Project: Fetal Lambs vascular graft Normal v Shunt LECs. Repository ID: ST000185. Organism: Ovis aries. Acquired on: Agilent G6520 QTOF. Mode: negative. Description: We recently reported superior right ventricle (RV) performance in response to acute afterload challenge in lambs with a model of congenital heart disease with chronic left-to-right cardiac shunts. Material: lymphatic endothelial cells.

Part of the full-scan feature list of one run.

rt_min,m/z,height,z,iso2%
15.85,187.097,2.1e3,-,-
15.91,117.019,4.1e3,-,-
15.93,115.003,7.4e3,-,-
15.93,71.014,2.2e3,-,-
15.93,314.964,2.0e3,-,-
15.95,133.014,3.1e4,1,-
15.95,152.046,2.1e3,-,-
15.96,236.988,3.8e3,-,-
16.06,232.923,2.0e3,-,-
16.08,182.997,3.7e3,-,-
16.08,138.976,2.2e3,-,-
16.13,171.006,1.3e4,-,-
16.13,229.012,8.2e3,-,-
16.13,194.905,2.3e3,1,-
16.15,306.994,2.3e3,-,-
16.16,192.996,3.9e3,-,-
16.16,343.018,3.5e3,-,-
16.16,420.996,2.5e3,-,-
16.20,784.148,1.9e4,1,9
16.20,96.968,5.5e3,-,-
16.20,531.089,3.5e3,-,-
16.21,265.042,5.4e4,1,2
16.25,363.008,1.4e4,-,-
16.25,259.022,8.4e3,-,-
16.25,264.038,4.0e3,-,-
16.25,384.990,2.6e3,-,-
16.26,289.032,7.8e3,1,-
16.26,118.942,5.0e3,-,-
16.26,174.939,4.4e3,-,-
16.26,356.988,2.2e3,-,-
16.26,1040.037,1.8e3,-,-
16.28,386.997,2.1e3,-,-
16.28,254.905,1.9e3,-,-
16.31,252.913,7.0e3,1,-
16.31,348.903,2.2e3,-,-
16.35,288.951,4.3e3,-,-
16.35,265.142,1.9e3,-,-
16.36,366.926,2.4e3,-,-
16.36,198.955,1.9e3,-,-
16.56,368.036,1.8e3,1,-
16.60,346.055,2.0e4,1,3
16.60,122.033,1.3e4,-,-
16.63,165.019,1.4e5,1,2
16.65,121.029,1.7e5,-,-
16.66,77.040,1.2e4,-,-
16.66,187.001,4.3e3,-,-
16.66,123.034,1.7e3,-,-
16.71,244.966,2.4e3,-,-
16.86,192.997,3.1e3,-,-
16.93,258.920,1.9e3,-,-
17.36,272.882,1.8e3,-,-
17.38,192.993,3.0e3,-,-
17.40,194.904,3.9e3,-,-
17.50,258.920,1.8e3,-,-
17.55,362.050,2.0e4,1,-
17.55,363.051,2.9e3,-,-
18.00,192.997,3.4e3,-,-
18.01,136.936,2.8e3,-,-
18.01,292.890,2.5e3,-,-
18.05,232.924,3.5e3,-,-
18.13,275.016,1.0e4,1,-
18.13,179.013,3.0e3,-,-
18.13,396.859,2.2e3,1,45
18.15,474.842,1.9e3,-,-
18.21,192.994,3.7e3,-,-
18.23,207.067,3.5e3,-,-
18.26,281.250,5.4e3,-,-
18.31,300.016,2.5e3,-,-
18.31,152.044,1.7e3,-,-
18.33,191.019,2.3e4,1,-
18.33,116.025,1.6e4,-,-
18.33,301.012,8.2e3,1,-
18.35,197.039,1.1e5,1,2
18.35,173.006,3.8e3,-,-
18.35,196.036,3.0e3,-,-
18.35,764.048,2.3e3,-,-
18.35,219.016,2.0e3,-,-
18.35,171.139,1.8e3,-,-
18.36,378.990,1.0e4,-,-
18.36,377.992,3.5e3,-,-
18.36,192.999,3.5e3,-,-
18.36,134.036,3.4e3,-,-
18.38,742.066,1.2e4,1,-
18.38,179.021,3.8e3,-,-
18.40,620.018,4.5e3,1,-
18.40,417.096,2.3e3,-,-
18.46,242.966,3.7e3,1,-
18.46,605.997,2.2e3,-,-
18.46,780.027,1.8e3,-,-
18.51,1030.011,3.6e3,-,-
18.51,983.995,3.1e3,-,-
18.56,433.294,2.5e3,-,-
18.58,249.017,6.9e3,-,-
18.58,957.968,2.8e3,-,-
18.60,263.035,5.0e3,-,-
18.63,120.038,1.9e3,-,-
18.65,292.890,2.0e3,-,-
18.65,908.052,1.9e3,-,-
18.66,806.987,8.6e3,-,-
18.66,396.860,2.2e3,-,-
18.68,705.991,1.2e4,1,-
18.71,184.985,6.5e3,-,-
18.73,980.017,7.0e5,1,4
18.73,805.985,4.7e4,-,-
18.73,221.021,1.0e4,-,-
18.73,880.021,1.0e4,1,-
18.73,207.009,7.1e3,-,-
18.73,194.935,1.8e3,-,-
18.93,336.899,3.0e3,-,-
18.95,121.029,2.6e4,-,-
18.95,191.017,1.8e3,-,-
18.96,165.019,2.3e4,-,-
19.00,283.264,3.2e3,-,-
19.01,235.007,4.5e3,-,-
19.03,166.975,3.1e3,-,-
19.03,193.000,2.9e3,-,-
19.03,77.040,2.3e3,-,-
19.05,258.918,2.1e3,-,-
19.05,78.959,1.7e3,-,-
19.08,322.929,3.5e3,-,-
19.08,244.961,3.2e3,-,-
19.08,194.914,1.7e3,-,-
19.10,194.936,1.7e3,-,-
19.20,193.028,1.8e3,-,-
19.21,441.039,2.0e4,-,-
19.21,426.020,1.8e4,1,5
19.21,440.038,4.0e3,-,-
19.21,378.989,2.2e3,-,-
19.23,463.019,2.5e3,-,-
19.26,279.232,3.3e3,-,-
19.26,448.002,1.8e3,1,-
19.28,258.920,2.2e3,-,-
19.46,157.123,2.3e3,-,-
19.48,166.023,2.2e3,-,-
19.56,242.966,3.5e3,-,-
19.56,194.937,1.8e3,-,-
19.61,412.830,1.7e3,-,-
19.66,192.994,2.5e3,-,-
19.76,338.986,4.9e3,1,-
19.76,235.002,4.0e3,-,-
19.76,235.032,3.0e3,-,-
19.93,248.971,2.3e3,-,-
19.98,403.555,1.4e4,2,-
19.98,830.100,2.0e3,1,-
20.00,808.116,1.6e4,1,12
20.05,442.015,1.0e4,1,5
20.05,476.838,1.7e3,-,-
20.13,235.011,3.7e3,-,-
20.18,194.936,2.0e3,-,-
20.25,174.957,2.0e3,-,-
20.28,192.993,2.4e3,-,-
20.40,705.990,9.9e3,-,-
20.46,414.861,1.7e3,-,-
20.48,174.956,1.7e3,-,-
20.58,412.832,2.1e3,-,-
20.63,414.865,1.9e3,-,-
20.66,249.018,6.4e3,-,-
20.71,412.826,2.2e3,-,-
20.78,194.937,2.1e3,-,-
20.80,1040.036,1.8e3,-,-
20.83,192.993,2.3e3,-,-
20.85,279.232,3.2e3,-,-
20.95,193.028,1.8e3,-,-
20.98,248.971,1.8e3,-,-
21.00,194.888,1.7e3,-,-
21.01,516.018,2.8e3,-,-
21.03,505.986,6.1e3,1,-
21.03,242.964,3.0e3,-,-
21.11,194.937,2.3e3,-,-
21.13,156.947,1.8e3,-,-
21.16,244.965,2.3e3,-,-
21.18,235.016,3.2e3,-,-
21.18,192.885,1.7e3,-,-
21.21,258.918,3.3e3,-,-
21.60,242.966,3.3e3,-,-
21.61,193.027,2.0e3,-,-
21.63,982.018,2.2e4,-,-
21.70,156.947,1.7e3,-,-
21.76,706.994,1.9e3,-,-
21.76,197.038,1.7e3,-,-
21.80,414.863,2.7e3,1,-
21.81,521.981,4.8e3,-,-
21.86,192.883,1.7e3,-,-
21.88,352.855,2.2e3,-,-
21.90,235.022,2.5e3,-,-
21.90,223.022,2.1e3,-,-
21.91,476.839,2.5e3,-,-
21.91,194.884,1.8e3,-,-
22.06,276.944,1.8e3,-,-
22.15,410.854,1.7e3,-,-
22.23,414.868,3.0e3,1,-
22.25,235.017,3.0e3,-,-
22.28,433.294,1.8e3,-,-
22.30,192.994,1.9e3,-,-
22.35,194.884,1.9e3,-,-
22.50,194.938,2.7e3,-,-
22.51,806.987,7.3e3,-,-
22.53,235.002,2.7e3,-,-
22.63,338.894,2.3e3,-,-
22.63,500.844,1.7e3,-,-
22.65,194.882,2.1e3,-,-
22.73,194.939,2.7e3,-,-
22.73,310.901,2.4e3,-,-
22.81,194.936,2.5e3,-,-
22.90,440.865,2.4e3,1,-
23.06,414.862,2.9e3,-,-
23.18,254.901,1.9e3,-,-
23.18,605.997,1.9e3,-,-
23.20,436.860,1.8e3,-,-
23.28,414.867,3.5e3,-,-
23.28,192.884,1.8e3,-,-
23.31,254.902,2.2e3,-,-
23.46,440.863,2.5e3,-,-
23.48,265.034,1.7e3,-,-
23.51,352.855,2.7e3,-,-
23.51,276.945,1.7e3,-,-
23.53,254.902,1.8e3,-,-
23.54,223.021,2.0e3,-,-
23.66,412.829,3.4e3,-,-
23.73,880.021,8.9e3,-,-
23.78,193.017,1.7e3,-,-
23.78,223.022,1.7e3,-,-
23.79,120.038,2.6e3,-,-
23.84,186.973,2.0e3,-,-
23.84,192.886,1.8e3,-,-
23.86,196.883,1.7e3,-,-
23.91,578.815,3.1e3,-,-
24.03,276.945,2.1e3,-,-
24.03,500.845,1.8e3,-,-
24.14,186.972,1.7e3,-,-
24.16,257.923,1.7e3,-,-
24.19,192.883,1.8e3,-,-
24.34,412.827,3.4e3,-,-
24.38,535.804,1.8e3,-,-
24.38,358.878,1.7e3,-,-
24.49,440.866,2.8e3,-,-
24.61,310.899,2.2e3,-,-
24.66,221.024,1.2e4,-,-
24.69,535.807,2.1e3,-,-
24.78,414.866,3.5e3,-,-
24.78,235.023,2.3e3,-,-
24.79,274.880,2.0e3,-,-
24.91,881.024,2.2e3,-,-
24.99,192.884,2.1e3,-,-
25.01,310.899,2.5e3,-,-
25.01,192.882,1.9e3,-,-
25.03,186.974,2.1e3,-,-
25.03,552.817,1.7e3,-,-
25.06,908.052,1.7e3,-,-
25.06,438.856,1.7e3,-,-
25.08,194.938,3.3e3,-,-
25.23,179.014,4.4e3,-,-
25.23,235.030,2.6e3,-,-
25.26,457.832,1.9e3,-,-
25.28,438.855,1.9e3,-,-
25.34,408.863,1.8e3,-,-
25.48,194.880,2.4e3,-,-
25.48,436.860,2.2e3,-,-
25.56,186.974,2.2e3,-,-
25.61,193.023,2.0e3,-,-
25.64,264.035,1.9e3,-,-
25.66,500.844,1.7e3,1,34
25.71,263.035,7.5e3,-,-
25.71,276.943,1.9e3,-,-
25.73,535.807,2.4e3,-,-
25.76,235.028,2.6e3,-,-
25.78,254.902,2.2e3,-,-
25.79,186.974,1.9e3,-,-
25.83,192.884,1.8e3,-,-
25.84,980.017,5.5e5,1,-
25.84,805.984,3.7e4,-,-
25.84,1030.011,3.4e3,1,-
25.84,223.022,2.0e3,-,-
25.93,534.807,5.4e3,-,-
26.04,235.028,2.2e3,-,-
26.08,254.902,2.1e3,-,-
26.18,476.839,3.8e3,-,-
26.18,216.923,1.8e3,-,-
26.21,536.806,2.1e3,-,-
26.24,235.024,2.2e3,-,-
26.26,116.962,2.9e3,-,-
26.34,552.817,1.8e3,1,-
26.34,186.972,1.7e3,-,-
26.39,473.845,3.0e3,-,-
26.46,194.882,2.1e3,-,-
26.48,474.841,1.2e4,-,-
26.58,457.830,1.9e3,-,-
26.59,518.849,3.1e3,-,-
26.63,336.897,1.9e4,1,19
26.63,456.831,5.0e3,-,-
26.63,395.867,4.0e3,-,-
26.64,154.947,3.3e4,-,-
26.64,414.866,4.2e3,1,-
26.64,440.866,2.9e3,1,-
26.64,274.880,2.8e3,-,-
26.66,396.863,1.7e4,1,23
26.66,258.920,5.4e3,-,-
26.66,412.827,4.1e3,-,-
26.66,192.993,1.7e3,-,-
26.68,172.957,4.3e4,-,-
26.68,173.957,4.9e3,-,-
26.68,155.947,3.8e3,-,-
26.68,156.946,3.0e3,-,-
26.68,430.837,1.7e3,1,-
26.69,292.890,1.1e4,-,-
26.69,136.936,9.1e3,-,-
26.69,475.841,4.3e3,-,-
26.71,335.901,4.6e3,-,-
26.71,186.973,2.4e3,-,-
26.71,233.924,1.9e3,-,-
26.73,294.889,2.4e3,-,-
26.76,370.869,3.5e3,-,-
26.78,232.924,1.3e4,-,-
26.78,293.890,2.5e3,-,-
26.79,310.901,4.4e3,-,-
26.79,352.856,4.0e3,-,-
26.79,416.269,1.7e3,-,-
26.81,234.922,1.9e3,-,-
26.81,407.279,1.7e3,-,-
26.83,280.979,1.8e3,-,-
26.84,174.956,3.9e3,-,-
26.88,235.021,2.3e3,-,-
26.88,330.983,1.7e3,-,-
26.89,380.974,2.3e3,-,-
26.91,433.295,5.3e3,1,-
26.91,225.010,5.1e3,2,-
26.91,199.170,3.7e3,-,-
26.91,430.967,1.8e3,-,-
26.91,444.968,1.8e3,-,-
26.93,274.880,1.9e3,-,-
26.93,581.367,1.8e3,1,-
26.93,390.252,1.8e3,-,-
26.94,235.181,4.0e3,-,-
26.98,265.148,3.3e4,1,8
26.98,227.202,3.4e3,1,-
26.99,439.112,3.4e3,1,-
27.03,248.973,2.9e4,-,-
27.03,311.169,8.3e3,1,9
27.03,293.180,2.0e3,-,-
27.04,255.233,1.2e4,1,4
27.06,325.184,3.2e3,1,-
27.08,283.264,7.1e3,1,-
27.09,194.934,2.0e3,-,-
27.16,414.862,1.7e3,-,-
27.18,1040.036,1.8e3,-,-
27.21,193.024,2.1e3,-,-
27.23,286.912,2.0e3,-,-
27.26,235.183,2.0e3,-,-
27.29,193.033,2.2e3,-,-
27.44,300.990,1.9e3,-,-
27.46,414.859,1.9e3,-,-
27.49,235.021,2.5e3,-,-
27.63,235.026,2.7e3,-,-
27.71,414.864,2.0e3,-,-
27.88,473.847,1.7e3,-,-
27.94,286.911,1.8e3,-,-
27.96,300.993,2.7e3,-,-
27.96,193.028,2.2e3,-,-
27.96,194.934,2.0e3,-,-
27.98,398.862,1.9e3,-,-
28.04,256.236,1.7e3,-,-
28.09,194.898,2.5e3,-,-
28.09,414.868,1.7e3,-,-
28.14,193.033,2.1e3,-,-
28.14,235.180,1.8e3,-,-
28.18,193.024,2.1e3,-,-
28.29,412.830,2.2e3,-,-
28.29,171.135,2.1e3,-,-
28.36,193.028,2.1e3,-,-
28.39,325.186,1.9e3,-,-
28.49,412.836,2.1e3,-,-
28.51,414.864,1.9e3,-,-
28.53,282.252,2.1e3,-,-
28.63,302.988,2.0e3,-,-
28.64,235.018,3.1e3,-,-
28.84,414.858,1.7e3,-,-
28.89,194.900,2.1e3,-,-
29.03,235.021,2.7e3,-,-
29.06,192.993,1.9e3,-,-
29.09,1015.984,2.4e3,-,-
29.13,193.033,1.9e3,-,-
29.18,266.150,1.8e3,-,-
29.24,207.068,8.8e3,-,-
29.29,235.018,3.3e3,-,-
29.36,956.974,2.6e3,-,-
29.43,115.076,2.0e3,-,-
29.71,227.201,2.2e3,-,-
29.71,258.921,1.7e3,-,-
29.86,244.966,3.8e3,-,-
29.91,192.994,1.7e3,-,-
29.93,194.896,1.8e3,-,-
30.11,227.201,2.2e3,-,-
30.16,235.018,3.2e3,-,-
30.41,256.236,2.4e3,-,-
30.46,199.169,1.9e3,-,-
30.54,352.852,1.7e3,-,-
30.58,192.993,2.1e3,-,-
30.61,235.015,3.3e3,-,-
30.61,474.844,2.4e3,-,-
30.61,199.170,2.0e3,-,-
